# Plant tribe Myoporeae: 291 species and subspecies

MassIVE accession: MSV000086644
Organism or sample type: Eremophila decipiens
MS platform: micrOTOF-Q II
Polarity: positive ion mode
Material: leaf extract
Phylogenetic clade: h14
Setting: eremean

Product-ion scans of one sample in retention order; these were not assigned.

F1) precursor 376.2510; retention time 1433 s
strong (>30%): 209.1336 292.2015 293.1920 294.1971 302.1865
medium (5-30%): 119.0769 207.0612 228.1110 374.2362

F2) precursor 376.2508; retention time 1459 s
strong (>30%): 205.0916 292.2010 302.1845 302.2348
medium (5-30%): 318.1974 358.2677

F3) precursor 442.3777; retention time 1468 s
strong (>30%): 109.1016 133.1011 151.1133 169.1232 187.1341 239.2366
medium (5-30%): 67.0530 69.0681 71.0481 71.0862 81.0714 83.0853 85.0653 85.1041 95.0851 123.1180 152.1148 240.2393

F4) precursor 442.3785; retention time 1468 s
strong (>30%): 109.1013 133.1015 151.1120 169.1219 187.1333 239.2371
medium (5-30%): 67.0506 71.0866 81.0693 83.0873 85.0665 85.1002 95.0855 105.0710 107.0842 123.1191 152.1129 240.2435

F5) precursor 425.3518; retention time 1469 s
strong (>30%): 71.0860 81.0699 95.0849 109.1008 123.1152 133.0999 151.1114
medium (5-30%): 67.0524 71.0471 83.0847 85.0642 85.1018 93.0705 107.0862 137.1345 169.1235 187.1308 239.2434

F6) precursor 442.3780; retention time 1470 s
strong (>30%): 133.1012 151.1123 169.1222 187.1310 239.2370
medium (5-30%): 67.0529 71.0848 81.0694 83.0850 85.0653 85.1004 91.0549 95.0852 97.1008 107.0836 109.1013 123.1158 152.1137

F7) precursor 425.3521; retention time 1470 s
strong (>30%): 95.0862 107.0855 109.1020 133.1020 151.1113 169.1254 187.1319 239.2410
medium (5-30%): 67.0552 71.0850 81.0682 83.0853 85.0640 85.0993 91.0554 93.0705 97.1001 123.1184

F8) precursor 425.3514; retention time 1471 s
strong (>30%): 81.0691 95.0861 109.1007 133.1010 151.1110 169.1206
medium (5-30%): 67.0557 71.0855 83.0849 85.0665 85.1024 93.0689 105.0690 107.0851 123.1169 152.1138 187.1320 239.2348

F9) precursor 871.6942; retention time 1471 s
strong (>30%): 447.3465
medium (5-30%): 448.3447 448.3854 449.3505
weak (<5%): 448.2780 695.0981

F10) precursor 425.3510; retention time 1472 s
strong (>30%): 71.0854 81.0699 95.0847 109.1010 133.1019 151.1115 187.1318
medium (5-30%): 67.0533 83.0849 85.0637 85.1005 91.0553 105.0686 107.0843 123.1171 134.1047 169.1252 239.2409

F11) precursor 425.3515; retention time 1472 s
strong (>30%): 71.0852 85.1011 109.1012 133.1011 151.1117 169.1214
medium (5-30%): 67.0530 81.0710 85.0660 91.0557 93.0706 95.0872 97.1004 107.0852 123.1178 152.1135 187.1312 239.2372

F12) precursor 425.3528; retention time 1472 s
strong (>30%): 71.0856 109.1010 133.1021 151.1106 169.1222
medium (5-30%): 67.0538 81.0684 83.0841 85.0646 85.1008 91.0534 93.0701 95.0869 107.0860 123.1151 134.1026 187.1349 239.2343

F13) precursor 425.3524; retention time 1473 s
strong (>30%): 71.0851 95.0860 109.1020 133.1012 151.1120 169.1215 239.2362
medium (5-30%): 81.0703 83.0862 85.0651 85.1008 93.0707 97.1032 107.0839 123.1194 134.1016 152.1164 187.1315

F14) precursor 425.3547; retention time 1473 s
strong (>30%): 71.0852 95.0855 109.1006 133.1010 151.1118 187.1321
medium (5-30%): 67.0546 81.0687 83.0859 85.0627 85.1008 91.0549 93.0735 97.1008 107.0861 123.1170 169.1214 239.2380

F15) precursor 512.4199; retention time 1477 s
strong (>30%): 187.1319
medium (5-30%): 79.0497 109.1015 133.1004 151.1083 169.1246 170.1345 188.1337 309.2764 310.2763

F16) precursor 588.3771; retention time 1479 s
strong (>30%): 137.1332 417.2264
medium (5-30%): 81.0703 138.1366 315.1954 333.2211 357.1992 357.2886 375.2179 376.2065 418.2310 435.2395
weak (<5%): 263.0941 409.7245 435.4233 436.2571

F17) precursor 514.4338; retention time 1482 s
strong (>30%): 109.1000 133.1008 151.1109 169.1217 187.1339 293.2799
medium (5-30%): 71.0491 85.0654 91.0528 107.0845 121.0972 134.1074 152.1188 170.1253 179.1817 188.1322 201.1892 479.3927

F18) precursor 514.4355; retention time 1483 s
strong (>30%): 133.1014 151.1135 169.1215 187.1326
medium (5-30%): 71.0470 85.0642 107.0909 109.1001 134.1005 152.1165 170.1315 188.1346 275.2684 293.2826 294.2808 479.4050
weak (<5%): 123.1145 480.4251

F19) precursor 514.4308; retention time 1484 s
strong (>30%): 133.1009 151.1116 187.1312
medium (5-30%): 71.0500 81.0688 85.0643 105.0671 109.1017 152.1141 169.1231 188.1390 275.2772 293.2898
weak (<5%): 91.0531 93.0655 107.0897 123.1147 276.2691

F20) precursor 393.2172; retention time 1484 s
strong (>30%): 376.2579
medium (5-30%): 203.0739 221.0789 315.1959 377.2597
weak (<5%): 357.1967

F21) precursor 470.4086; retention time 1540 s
strong (>30%): 109.1011 133.1000 151.1119 169.1221 187.1348 267.2663
medium (5-30%): 67.0564 81.0722 83.0882 85.0969 93.0700 95.0843 97.0999 107.0871 123.1095 134.1051 137.1313 152.1153

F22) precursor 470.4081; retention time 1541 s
strong (>30%): 109.1007 133.1010 151.1107 169.1239 187.1325 267.2671
medium (5-30%): 67.0535 71.0876 81.0700 83.0837 85.0627 85.1010 95.0852 97.0987 123.1187 134.1023 137.1317 453.3979

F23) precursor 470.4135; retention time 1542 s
strong (>30%): 133.1004 151.1117 169.1230 187.1297 267.2689
medium (5-30%): 71.0817 81.0718 83.0854 85.0629 85.1040 91.0590 95.0881 97.0960 109.0978 123.1122 134.1048 152.1173 188.1314

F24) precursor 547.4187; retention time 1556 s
strong (>30%): 547.4268
medium (5-30%): 547.5352
weak (<5%): 547.7076

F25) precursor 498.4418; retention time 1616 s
strong (>30%): 133.1030 151.1112 169.1212 187.1315
medium (5-30%): 71.0859 81.0774 85.0649 85.0995 91.0526 93.0696 95.0890 97.1054 107.0842 109.0986 123.1165 152.1150 170.1236 295.3054

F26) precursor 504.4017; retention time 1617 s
strong (>30%): 503.4071 504.4135
weak (<5%): 503.6575 504.3003

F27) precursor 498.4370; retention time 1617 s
strong (>30%): 133.1007 151.1111 169.1216 187.1316
medium (5-30%): 81.0698 85.0653 85.1014 91.0497 95.0859 107.0846 109.1021 113.1306 134.1071 137.1313 152.1153 188.1454 295.2925 296.3215

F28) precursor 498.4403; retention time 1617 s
strong (>30%): 133.1023 151.1124 169.1229 187.1310
medium (5-30%): 81.0690 83.0869 85.0985 95.0866 97.0996 109.1038 111.1157 123.1179 125.1334 137.1327 152.1139 277.2877 295.2961 481.4219

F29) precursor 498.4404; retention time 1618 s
strong (>30%): 133.1008 151.1116 187.1328
medium (5-30%): 81.0701 83.0845 85.0635 85.0994 91.0559 95.0864 97.1008 107.0841 109.1019 123.1167 137.1300 152.1125 169.1221 295.2925 481.4197

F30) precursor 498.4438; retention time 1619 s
strong (>30%): 109.1016 133.1009 151.1110 169.1217 187.1323
medium (5-30%): 71.0840 81.0677 85.0627 95.0834 97.1014 107.0849 123.1175 134.1020 152.1141 170.1227 295.2979 296.3072 481.4176

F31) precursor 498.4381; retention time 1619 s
strong (>30%): 133.1024 151.1115 169.1240 187.1319
medium (5-30%): 81.0702 83.0850 85.0639 85.1000 91.0520 95.0852 97.1021 107.0860 109.0999 111.1182 123.1176 134.1038 152.1161 295.3009

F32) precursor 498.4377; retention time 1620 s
strong (>30%): 133.1013 151.1116 169.1233 187.1312
medium (5-30%): 71.0841 81.0686 83.0845 85.0642 85.1012 91.0528 95.0845 97.1021 109.1032 123.1174 134.1023 152.1152 295.2997 481.4371

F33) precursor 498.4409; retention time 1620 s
strong (>30%): 133.1010 151.1121 169.1208 187.1311
medium (5-30%): 67.0552 71.0851 81.0690 85.0660 85.1006 91.0532 95.0848 105.0702 109.1006 123.1171 134.1068 152.1181 295.3006 481.4141

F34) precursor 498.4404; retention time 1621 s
strong (>30%): 133.1020 151.1119 169.1216 187.1328
medium (5-30%): 67.0534 81.0703 85.0647 85.0992 95.0850 97.1009 109.1008 111.1145 123.1188 134.1028 152.1183 295.2991 296.3125 481.4267

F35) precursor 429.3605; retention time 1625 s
strong (>30%): 165.0921
medium (5-30%): 71.0846 85.1004 149.0942 151.1162 163.1115 166.0960 177.0943 191.1086 205.1228 206.1682 215.1419 219.1378 233.1595 257.2227 275.2341 303.2317 401.3312

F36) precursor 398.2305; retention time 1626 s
strong (>30%): 398.2389
weak (<5%): 397.3754 398.3806

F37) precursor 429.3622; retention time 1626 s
strong (>30%): 165.0919
medium (5-30%): 71.0866 81.0713 149.0953 163.1085 166.0968 175.1104 177.0883 191.1084 205.1220 219.1357 233.1532
weak (<5%): 97.0983 109.0963 192.1080 216.1727 289.2843 290.2148

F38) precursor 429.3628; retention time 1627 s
strong (>30%): 165.0919
medium (5-30%): 83.0854 85.1002 95.0844 163.1099 164.1109 166.0935 177.0900 191.1060 192.1226 201.1274 205.1201 219.1371 233.1521 261.1859 289.2223 331.2569 345.2908

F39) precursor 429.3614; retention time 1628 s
strong (>30%): 165.0893
medium (5-30%): 71.0868 85.1044 95.0844 109.1009 149.0981 163.1118 166.0948 177.0878 191.1054 201.1307 205.1209 219.1416 233.1519 275.1902
weak (<5%): 177.1223 179.1258 317.2565
